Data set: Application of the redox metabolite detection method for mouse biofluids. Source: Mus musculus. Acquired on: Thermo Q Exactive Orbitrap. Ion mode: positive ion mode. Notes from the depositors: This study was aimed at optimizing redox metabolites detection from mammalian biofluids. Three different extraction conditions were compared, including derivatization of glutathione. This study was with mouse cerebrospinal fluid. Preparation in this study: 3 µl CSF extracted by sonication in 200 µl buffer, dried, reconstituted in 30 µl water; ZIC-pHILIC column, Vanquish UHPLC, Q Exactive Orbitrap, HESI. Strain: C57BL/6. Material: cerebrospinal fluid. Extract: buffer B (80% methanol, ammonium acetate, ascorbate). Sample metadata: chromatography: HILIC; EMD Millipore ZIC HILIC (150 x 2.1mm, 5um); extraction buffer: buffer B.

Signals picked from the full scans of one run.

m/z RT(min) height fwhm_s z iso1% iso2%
74.080 0.12 1.5e5 26 - - -
74.096 0.32 4.7e7 14 - - -
114.091 0.42 7.0e5 18 - - -
130.159 0.57 2.4e6 6 - - -
74.096 0.67 3.3e7 18 - - -
74.096 0.77 2.2e7 9 - - -
130.159 0.79 2.4e6 15 - - -
114.091 0.82 5.9e5 12 - - -
74.096 0.92 2.2e7 11 - - -
74.094 0.97 1.3e5 6 - - -
74.096 1.05 1.9e7 6 - - -
74.096 1.20 1.7e7 8 - - -
130.159 1.20 2.8e6 44 - - -
74.096 1.27 1.5e7 6 - - -
74.096 1.47 1.6e7 12 - - -
74.096 1.62 1.3e7 5 - - -
114.091 1.62 5.1e5 6 - - -
74.096 1.75 1.3e7 9 - - -
449.348 1.93 3.0e6 11 1 28 4
393.285 1.93 2.8e6 11 1 22 3
376.258 1.93 1.1e6 12 1 18 -
74.096 1.95 1.3e7 12 - - -
421.317 1.95 1.1e6 11 1 24 4
102.128 1.95 5.7e5 62 - - -
304.175 1.95 4.8e5 11 1 15 -
237.196 1.95 2.4e5 89 - - -
332.206 1.95 2.0e5 9 - - -
287.148 1.95 1.3e5 9 - - -
421.144 1.98 1.4e5 9 - - -
345.274 1.98 1.2e5 11 - - -
228.195 2.08 2.8e5 30 1 17 -
317.243 2.08 9.3e4 11 - - -
113.060 2.13 4.4e5 12 1 9 -
219.122 2.13 2.9e5 9 - - -
198.039 2.13 2.5e5 11 - - -
236.149 2.13 1.9e5 9 - - -
217.107 2.13 1.4e5 12 - - -
264.180 2.13 1.3e5 11 - - -
408.222 2.13 8.3e4 9 - - -
252.078 2.15 1.8e5 11 - - -
310.112 2.15 9.7e4 9 - - -
238.083 2.15 9.3e4 14 - - -
248.076 2.18 6.2e5 9 1 13 -
238.089 2.18 2.1e5 12 1 18 36
365.300 2.18 1.8e5 12 1 20 -
293.134 2.18 1.7e5 9 - - -
289.212 2.18 1.5e5 9 - - -
238.099 2.20 4.2e7 12 1 14 33
74.096 2.20 1.1e7 20 - - -
235.090 2.20 6.8e5 14 1 13 -
239.097 2.20 1.9e5 11 - - -
293.105 2.20 1.4e5 14 - - -
188.055 2.20 1.2e5 11 - - -
249.115 2.23 4.6e5 12 1 20 37
226.180 2.23 4.2e5 11 - - -
238.109 2.23 2.0e5 9 - - -
289.248 2.23 1.5e5 9 - - -
220.088 2.23 1.4e5 15 - - -
230.247 2.23 1.4e5 14 - - -
244.190 2.25 3.4e5 9 1 15 -
394.133 2.28 2.7e5 12 1 17 -
432.279 2.28 1.4e5 9 - - -
331.065 2.28 9.4e4 11 - - -
224.083 2.30 3.4e7 12 1 13 33
207.057 2.30 5.6e6 12 1 11 30
125.015 2.30 2.2e6 14 1 7 28
179.062 2.30 1.2e6 14 1 12 31
343.295 2.30 2.7e5 14 1 24 -
256.081 2.30 2.4e5 8 - - -
163.031 2.30 1.4e5 21 - - -
225.081 2.30 1.1e5 12 - - -
166.042 2.30 1.0e5 15 - - -
246.065 2.30 9.6e4 8 - - -
268.073 2.30 8.4e4 9 - - -
114.091 2.33 6.9e5 53 - - -
354.139 2.33 2.5e5 11 - - -
309.099 2.33 2.2e5 11 1 18 42
224.074 2.33 1.7e5 8 - - -
388.253 2.33 1.6e5 9 - - -
309.128 2.33 1.3e5 8 - - -
326.107 2.33 1.2e5 9 - - -
189.046 2.33 1.1e5 14 - - -
267.115 2.33 9.9e4 9 - - -
230.065 2.35 2.2e6 9 1 10 -
206.073 2.35 5.9e5 14 1 15 34
162.076 2.35 2.6e5 9 - - -
253.100 2.35 2.2e5 8 - - -
250.092 2.35 1.4e5 9 - - -
148.060 2.35 1.1e5 12 - - -
224.065 2.35 1.1e5 26 - - -
74.096 2.38 1.0e7 9 - - -
135.101 2.38 2.4e6 9 1 7 -
218.065 2.38 2.3e6 8 1 10 -
251.084 2.38 9.2e5 9 1 12 6
281.133 2.38 7.3e5 9 - - -
89.060 2.38 2.2e5 12 - - -
152.128 2.38 2.1e5 9 - - -
130.050 2.38 1.9e5 11 - - -
117.091 2.38 1.7e5 12 - - -
344.227 2.38 1.6e5 9 - - -
73.065 2.38 1.5e5 9 - - -
186.039 2.38 1.3e5 9 - - -
192.086 2.38 1.1e5 12 - - -
211.180 2.38 1.1e5 78 - - -
263.123 2.38 8.7e4 6 - - -
254.094 2.40 3.3e6 18 1 15 31
315.263 2.40 2.6e5 9 - - -
251.175 2.40 9.6e4 12 - - -
74.096 2.43 9.7e6 8 - - -
183.076 2.43 7.7e5 8 - - -
300.201 2.43 1.6e5 8 - - -
358.076 2.43 1.2e5 5 - - -
178.071 2.43 1.1e5 6 - - -
283.174 2.43 1.1e5 8 - - -
232.081 2.43 1.0e5 9 - - -
235.099 2.45 6.6e6 11 1 14 32
192.159 2.45 3.4e6 8 1 10 -
222.097 2.45 1.2e6 6 1 9 -
265.109 2.45 8.1e5 11 1 16 35
185.055 2.45 7.8e5 8 1 8 -
239.148 2.45 6.5e5 6 - - -
223.052 2.45 5.0e5 18 1 19 34
350.107 2.45 3.3e5 8 - - -
305.050 2.45 2.4e5 9 - - -
238.093 2.45 2.0e5 9 - - -
274.091 2.45 1.9e5 9 - - -
256.175 2.45 1.6e5 6 - - -
284.206 2.45 1.4e5 6 - - -
276.071 2.45 1.2e5 6 - - -
171.040 2.45 9.3e4 6 - - -
174.149 2.45 9.0e4 6 - - -
220.081 2.45 8.8e4 14 - - -
309.253 2.45 8.7e4 14 - - -
266.123 2.45 8.5e4 11 - - -
366.102 2.45 8.5e4 11 - - -
155.081 2.45 8.4e4 11 - - -
242.066 2.48 9.4e5 9 1 11 -
203.055 2.48 5.1e5 9 1 10 -
244.081 2.48 4.3e5 9 1 11 -
287.232 2.48 3.7e5 8 1 15 -
243.047 2.48 1.6e5 9 - - -
169.061 2.48 1.1e5 8 - - -
213.087 2.48 9.2e4 21 - - -
185.092 2.50 3.0e5 29 1 16 -
242.093 2.53 4.9e5 15 1 17 31
295.120 2.53 3.8e5 17 1 17 32
177.046 2.53 3.8e5 17 1 15 -
222.068 2.53 2.2e5 29 - - -
209.072 2.53 1.6e5 24 - - -
226.099 2.53 1.3e5 14 - - -
240.078 2.55 2.3e7 17 1 13 31
74.096 2.55 9.3e6 12 - - -
205.041 2.55 4.1e5 17 1 12 30
151.031 2.55 2.0e5 15 - - -
267.089 2.55 1.3e5 15 - - -
262.060 2.55 9.0e4 9 - - -
195.122 2.58 1.3e6 15 1 10 -
195.057 2.58 1.0e6 15 1 15 33
226.071 2.58 1.7e5 18 - - -
240.068 2.58 1.4e5 17 - - -
241.076 2.58 1.0e5 12 - - -
215.066 2.58 9.6e4 14 - - -
240.180 2.60 1.6e5 12 - - -
179.043 2.60 1.3e5 15 - - -
221.110 2.63 5.3e6 18 1 12 4
114.091 2.63 7.6e5 80 - - -
237.105 2.63 6.4e5 21 - - -
214.071 2.63 9.6e4 27 - - -
141.066 2.65 1.1e6 12 1 7 -
109.040 2.65 2.2e5 14 - - -
259.044 2.65 8.4e4 17 - - -
127.050 2.68 8.6e5 5 - - -
199.071 2.68 8.3e5 15 1 11 -
260.076 2.68 2.9e5 20 1 12 -
251.013 2.68 2.1e5 18 - - -
277.055 2.68 1.5e5 12 - - -
325.131 2.68 1.3e5 20 - - -
139.086 2.68 1.3e5 12 - - -
322.112 2.68 1.1e5 15 - - -
181.026 2.68 1.0e5 11 - - -
155.045 2.68 8.5e4 14 - - -
251.094 2.73 4.8e6 17 1 14 31
229.031 2.73 1.1e6 15 1 7 -
104.070 2.73 2.6e5 20 - - -
224.076 2.73 2.5e5 15 - - -
207.050 2.73 2.3e5 15 - - -
252.107 2.73 1.4e5 17 - - -
184.024 2.73 1.2e5 17 - - -
246.097 2.75 1.9e5 15 - - -
189.039 2.75 1.5e5 18 - - -
228.086 2.75 1.5e5 18 - - -
281.222 2.75 1.4e5 20 - - -
161.044 2.75 1.3e5 17 - - -
292.102 2.75 1.3e5 29 - - -
127.086 2.75 1.3e5 14 - - -
247.044 2.75 1.0e5 14 - - -
240.050 2.75 9.9e4 14 - - -
258.060 2.75 9.3e4 18 - - -
215.102 2.78 9.1e4 20 - - -
271.042 2.78 9.0e4 12 - - -
